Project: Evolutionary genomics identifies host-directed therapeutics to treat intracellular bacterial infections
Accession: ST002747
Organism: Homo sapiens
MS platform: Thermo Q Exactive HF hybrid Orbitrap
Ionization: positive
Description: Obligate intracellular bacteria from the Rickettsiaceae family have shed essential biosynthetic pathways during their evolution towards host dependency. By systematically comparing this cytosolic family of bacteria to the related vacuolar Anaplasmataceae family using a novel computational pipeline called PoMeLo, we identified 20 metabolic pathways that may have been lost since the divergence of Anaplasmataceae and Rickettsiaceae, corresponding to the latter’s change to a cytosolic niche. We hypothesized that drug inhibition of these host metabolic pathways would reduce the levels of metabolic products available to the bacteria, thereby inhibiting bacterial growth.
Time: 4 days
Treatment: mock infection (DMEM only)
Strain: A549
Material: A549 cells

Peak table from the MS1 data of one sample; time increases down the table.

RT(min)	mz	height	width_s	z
2.96	271.227	1.4e6	3	1
2.96	244.191	1.3e6	3	1
2.96	227.212	1.3e6	3	1
2.96	266.173	8.3e5	3	1
2.96	793.628	8.1e5	3	1
2.99	413.324	7.5e6	3	1
2.99	408.369	9.4e5	3	1
2.99	391.342	8.9e5	3	1
3.04	518.369	1.7e6	2	1
3.04	546.401	1.5e6	2	1
3.04	559.396	1.3e6	2	1
3.04	523.325	1.1e6	2	1
3.04	588.448	8.1e5	2	1
3.09	487.447	1.0e7	3	1
3.09	444.380	8.0e6	3	1
3.09	244.191	5.0e6	2	1
3.09	430.364	4.0e6	3	1
3.09	459.416	3.3e6	3	1
3.09	417.369	3.2e6	3	1
3.09	439.340	2.3e6	3	1
3.09	250.178	2.3e6	3	1
3.09	226.180	2.0e6	3	1
3.09	445.400	1.6e6	3	1
3.09	424.283	1.6e6	3	1
3.09	464.387	1.4e6	3	1
3.09	271.227	1.3e6	2	1
3.09	266.173	9.5e5	2	1
3.09	793.628	9.1e5	2	1
3.09	362.303	8.1e5	3	1
3.09	287.222	7.9e5	3	1
3.09	771.646	7.5e5	2	1
3.10	438.379	8.2e5	61	-
3.15	552.403	2.6e6	3	1
3.16	552.310	1.9e6	4	1
3.16	678.471	1.5e6	3	1
3.16	511.283	1.1e6	4	-
3.16	490.402	8.5e5	3	1
3.17	369.352	6.5e6	2	1
3.17	655.545	1.1e6	4	1
3.18	578.419	2.0e6	6	1
3.18	510.357	8.3e5	3	1
3.20	604.434	1.0e6	3	1
3.20	340.394	1.2e6	3	1
3.22	284.295	1.2e6	3	1
3.25	236.168	8.5e5	3	1
3.25	300.145	7.7e5	175	1
3.25	365.303	8.5e5	2	1
3.25	606.414	7.9e5	2	1
3.28	536.373	1.1e6	5	1
3.29	604.434	9.5e5	3	1
3.31	536.408	5.6e6	3	1
3.32	558.390	1.1e6	3	1
3.33	576.418	2.3e6	2	1
3.33	590.434	1.5e6	2	1
3.33	489.313	1.2e6	2	1
3.33	534.372	8.5e5	2	1
3.33	236.168	8.3e5	4	-
3.34	720.554	7.0e6	2	1
3.34	742.536	3.2e6	2	1
3.34	560.406	1.4e6	2	1
3.34	718.538	1.3e6	3	1
3.34	770.570	1.1e6	2	1
3.34	740.520	8.7e5	2	1
3.35	538.424	4.2e6	3	1
3.35	770.531	9.1e5	3	1
3.35	748.549	3.5e6	3	1
3.38	356.352	2.3e6	3	1
3.38	628.195	1.3e6	3	1
3.39	516.343	2.8e6	3	1
3.39	538.325	1.5e6	3	1
3.39	459.416	7.3e5	2	1
3.40	367.336	1.5e6	3	1
3.47	782.569	8.9e5	5	1
3.48	659.482	7.3e5	3	2
3.49	637.468	9.0e5	3	2
3.49	459.415	7.4e5	3	1
3.50	732.554	2.4e6	5	1
3.51	734.569	1.0e7	3	1
3.51	784.585	2.4e6	3	1
3.51	409.452	1.5e6	3	1
3.51	615.455	1.4e6	2	2
3.51	756.551	1.1e6	3	1
3.51	746.533	7.4e5	11	1
3.52	429.240	8.3e6	2	1
3.52	441.355	2.5e6	3	1
3.52	301.793	1.2e6	3	-
3.52	422.326	4.9e6	2	1
3.52	450.358	4.3e6	3	1
3.52	454.293	2.9e6	3	1
3.52	279.159	2.9e6	2	1
3.52	449.337	2.0e6	3	1
3.52	435.322	1.7e6	3	-
3.52	798.589	1.4e6	2	1
3.52	593.442	1.3e6	3	2
3.52	261.148	1.1e6	2	-
3.52	638.572	7.4e5	4	-
3.53	722.533	8.5e5	3	1
3.54	571.429	1.3e6	3	2
3.55	549.416	1.2e6	3	2
3.55	740.523	8.9e5	3	1
